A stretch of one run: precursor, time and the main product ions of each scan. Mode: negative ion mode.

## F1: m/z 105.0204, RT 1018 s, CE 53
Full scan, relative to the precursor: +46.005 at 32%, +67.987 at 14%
strong (>30%): 59.014
medium (5-30%): 55.812 63.764 64.474 66.437 83.833

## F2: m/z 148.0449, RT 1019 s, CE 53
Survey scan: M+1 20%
strong (>30%): 51.605 52.582 61.988 63.247 106.700 124.412

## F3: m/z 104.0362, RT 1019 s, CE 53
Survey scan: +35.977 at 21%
strong (>30%): 56.834 72.009 74.025 74.112 74.138 87.635

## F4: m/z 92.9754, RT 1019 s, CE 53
strong (>30%): 66.014 89.091

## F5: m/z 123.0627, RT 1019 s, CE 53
strong (>30%): 54.565 56.325 65.302 71.010 100.771

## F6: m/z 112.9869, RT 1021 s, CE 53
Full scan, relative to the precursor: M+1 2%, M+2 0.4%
strong (>30%): 68.996

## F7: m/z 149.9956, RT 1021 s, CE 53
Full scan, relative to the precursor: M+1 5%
strong (>30%): 51.750 59.371 76.787 91.990

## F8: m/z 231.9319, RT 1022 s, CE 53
strong (>30%): 99.927
medium (5-30%): 52.839 57.714 59.732 70.787 78.453 78.992 87.318 113.217 180.178 215.722 220.521

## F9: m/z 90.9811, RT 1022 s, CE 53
strong (>30%): 55.354 75.750 86.717 89.112

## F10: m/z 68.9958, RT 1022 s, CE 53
strong (>30%): 51.880 57.810

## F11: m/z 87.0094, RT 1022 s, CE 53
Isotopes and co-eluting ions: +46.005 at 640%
strong (>30%): 56.596 77.653

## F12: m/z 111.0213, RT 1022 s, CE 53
strong (>30%): 62.818 68.278 72.433 78.959 88.222 105.812 111.021

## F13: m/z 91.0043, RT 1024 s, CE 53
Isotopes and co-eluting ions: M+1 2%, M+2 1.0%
strong (>30%): 55.986 56.821 63.009 82.027 89.157

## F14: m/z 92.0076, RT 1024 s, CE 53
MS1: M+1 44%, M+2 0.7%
strong (>30%): 55.199 55.309 56.257 56.260 59.604 61.474 77.218 81.235 82.276

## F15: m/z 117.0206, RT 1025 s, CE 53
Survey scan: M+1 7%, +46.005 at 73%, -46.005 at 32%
strong (>30%): 73.030
medium (5-30%): 91.989 91.994 99.927 117.021

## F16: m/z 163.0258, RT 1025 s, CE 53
strong (>30%): 61.988 122.889 134.136
medium (5-30%): 91.990 118.995 153.918

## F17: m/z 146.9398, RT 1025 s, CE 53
strong (>30%): 61.988

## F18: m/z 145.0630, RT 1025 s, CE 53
strong (>30%): 56.823 67.335 69.659 71.552 116.586 145.063

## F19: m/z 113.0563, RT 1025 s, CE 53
strong (>30%): 68.996

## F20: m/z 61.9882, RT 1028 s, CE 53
strong (>30%): 61.988

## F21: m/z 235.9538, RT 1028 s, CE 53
strong (>30%): 61.988
medium (5-30%): 91.991

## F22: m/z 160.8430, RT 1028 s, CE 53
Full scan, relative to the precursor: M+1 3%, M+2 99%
strong (>30%): 160.843
medium (5-30%): 51.713 55.598 58.351 59.838 81.403 86.715 120.841 124.858 130.408 159.283

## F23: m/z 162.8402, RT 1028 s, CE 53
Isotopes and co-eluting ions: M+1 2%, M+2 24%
strong (>30%): 162.840
medium (5-30%): 53.880 57.269 61.989 91.991

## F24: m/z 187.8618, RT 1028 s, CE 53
strong (>30%): 61.988 141.869 159.880
medium (5-30%): 91.990
weak (<5%): 105.852 164.916

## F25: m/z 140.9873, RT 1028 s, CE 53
strong (>30%): 59.290 73.635 81.088 112.883 121.675 132.391

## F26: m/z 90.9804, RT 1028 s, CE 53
strong (>30%): 58.714 69.345 82.518

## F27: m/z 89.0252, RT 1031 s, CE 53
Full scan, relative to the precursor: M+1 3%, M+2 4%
strong (>30%): 89.025
weak (<5%): 51.894 71.014 75.071 75.891

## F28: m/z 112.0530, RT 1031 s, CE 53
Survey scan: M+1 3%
strong (>30%): 112.053
weak (<5%): 65.965 74.987 91.993

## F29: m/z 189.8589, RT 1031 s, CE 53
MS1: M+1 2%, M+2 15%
strong (>30%): 61.988 143.867 161.877
medium (5-30%): 91.994
weak (<5%): 189.860

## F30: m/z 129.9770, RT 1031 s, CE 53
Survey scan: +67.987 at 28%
strong (>30%): 61.988
medium (5-30%): 88.041
weak (<5%): 119.193 127.295

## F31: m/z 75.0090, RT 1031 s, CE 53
strong (>30%): 75.009
medium (5-30%): 60.004 60.920 66.574

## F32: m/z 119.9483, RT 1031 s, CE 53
strong (>30%): 61.988
medium (5-30%): 59.952 64.905 97.890

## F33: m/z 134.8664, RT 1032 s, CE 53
strong (>30%): 65.015 92.026 134.867
medium (5-30%): 66.010 89.025 91.992 121.866

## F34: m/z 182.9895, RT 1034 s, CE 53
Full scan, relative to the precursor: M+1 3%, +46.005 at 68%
strong (>30%): 68.996
medium (5-30%): 112.987

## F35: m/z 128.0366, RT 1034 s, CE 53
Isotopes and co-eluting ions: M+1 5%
strong (>30%): 128.037
medium (5-30%): 65.898 86.715 91.994

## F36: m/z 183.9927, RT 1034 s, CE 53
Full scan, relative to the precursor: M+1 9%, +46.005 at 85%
strong (>30%): 68.996 69.999
medium (5-30%): 57.976 64.092 90.967 91.993 112.987 113.991 127.054 159.831
weak (<5%): 81.891

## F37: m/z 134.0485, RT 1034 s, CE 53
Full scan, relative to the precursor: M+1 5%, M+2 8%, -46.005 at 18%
strong (>30%): 107.037 134.048
medium (5-30%): 61.988 91.989

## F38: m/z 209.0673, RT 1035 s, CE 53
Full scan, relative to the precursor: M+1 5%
strong (>30%): 54.374 55.734 55.786 64.746 65.181 71.039 93.079 99.610 141.967 147.312 151.312 199.666

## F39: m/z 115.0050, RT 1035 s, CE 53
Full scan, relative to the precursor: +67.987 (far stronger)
strong (>30%): 60.891 64.759 91.992 96.900

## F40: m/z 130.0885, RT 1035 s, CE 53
strong (>30%): 61.988
medium (5-30%): 88.041 91.991 127.100 130.089
weak (<5%): 57.919

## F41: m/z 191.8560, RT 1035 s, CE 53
strong (>30%): 61.988 145.864
medium (5-30%): 66.034 91.990

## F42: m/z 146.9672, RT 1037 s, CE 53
strong (>30%): 61.988

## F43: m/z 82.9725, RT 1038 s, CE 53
strong (>30%): 52.911 67.053 76.064

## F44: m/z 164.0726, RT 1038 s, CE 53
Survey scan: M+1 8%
strong (>30%): 52.807 56.842 58.735 64.689 67.028 91.989 104.735 105.677 149.415

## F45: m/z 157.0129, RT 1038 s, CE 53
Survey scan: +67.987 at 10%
strong (>30%): 54.990 81.070 89.024 94.960

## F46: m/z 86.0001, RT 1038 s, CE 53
strong (>30%): 86.000
medium (5-30%): 59.437 61.602 66.392 70.109 77.939

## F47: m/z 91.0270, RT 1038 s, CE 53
strong (>30%): 51.389 55.512 60.132 60.219 60.255 86.710

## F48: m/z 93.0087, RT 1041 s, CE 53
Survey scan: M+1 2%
strong (>30%): 51.098 56.108 63.587 65.973

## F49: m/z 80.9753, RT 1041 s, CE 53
strong (>30%): 54.341

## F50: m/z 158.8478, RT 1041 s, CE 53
strong (>30%): 102.990 130.986 131.882 158.848

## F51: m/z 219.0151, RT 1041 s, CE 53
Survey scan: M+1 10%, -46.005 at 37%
strong (>30%): 68.996 91.990 119.020 154.949 197.021
medium (5-30%): 72.969

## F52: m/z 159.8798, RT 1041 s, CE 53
strong (>30%): 61.988 141.870
medium (5-30%): 91.992 159.880

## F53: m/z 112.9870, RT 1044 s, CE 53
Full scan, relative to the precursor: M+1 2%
strong (>30%): 68.996

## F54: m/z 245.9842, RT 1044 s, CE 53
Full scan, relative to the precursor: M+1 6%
strong (>30%): 61.988

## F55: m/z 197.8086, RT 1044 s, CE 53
strong (>30%): 61.988 160.844 162.840
medium (5-30%): 98.997 166.886 188.058 197.810

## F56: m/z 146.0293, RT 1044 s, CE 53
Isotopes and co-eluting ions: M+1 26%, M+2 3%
strong (>30%): 55.969 61.988 69.072 74.025 102.057

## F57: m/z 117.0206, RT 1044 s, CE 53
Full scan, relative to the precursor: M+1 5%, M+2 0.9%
strong (>30%): 72.009 73.030 74.025 74.033 91.991

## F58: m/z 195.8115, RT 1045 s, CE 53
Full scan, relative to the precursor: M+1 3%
strong (>30%): 80.764 160.843
medium (5-30%): 67.826 75.292 80.628

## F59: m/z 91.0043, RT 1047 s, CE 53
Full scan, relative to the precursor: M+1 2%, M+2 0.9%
strong (>30%): 51.375 65.057

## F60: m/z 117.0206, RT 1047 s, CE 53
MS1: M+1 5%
strong (>30%): 73.030
medium (5-30%): 99.010 117.021

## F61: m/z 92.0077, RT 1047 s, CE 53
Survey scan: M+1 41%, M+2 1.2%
strong (>30%): 53.699 57.526 82.054

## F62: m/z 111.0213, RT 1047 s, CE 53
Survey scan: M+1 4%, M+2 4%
strong (>30%): 111.021
medium (5-30%): 78.959
weak (<5%): 54.205 93.628

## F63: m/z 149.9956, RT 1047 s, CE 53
strong (>30%): 58.228 61.432 63.785 149.997

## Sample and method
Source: Mus musculus
Mass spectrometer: Thermo Q Exactive Orbitrap
Study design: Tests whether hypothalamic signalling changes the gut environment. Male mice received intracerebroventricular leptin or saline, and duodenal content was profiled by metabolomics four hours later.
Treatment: vehicle (saline)
Time: 4 h after injection
Material: duodenum intestinal content
Run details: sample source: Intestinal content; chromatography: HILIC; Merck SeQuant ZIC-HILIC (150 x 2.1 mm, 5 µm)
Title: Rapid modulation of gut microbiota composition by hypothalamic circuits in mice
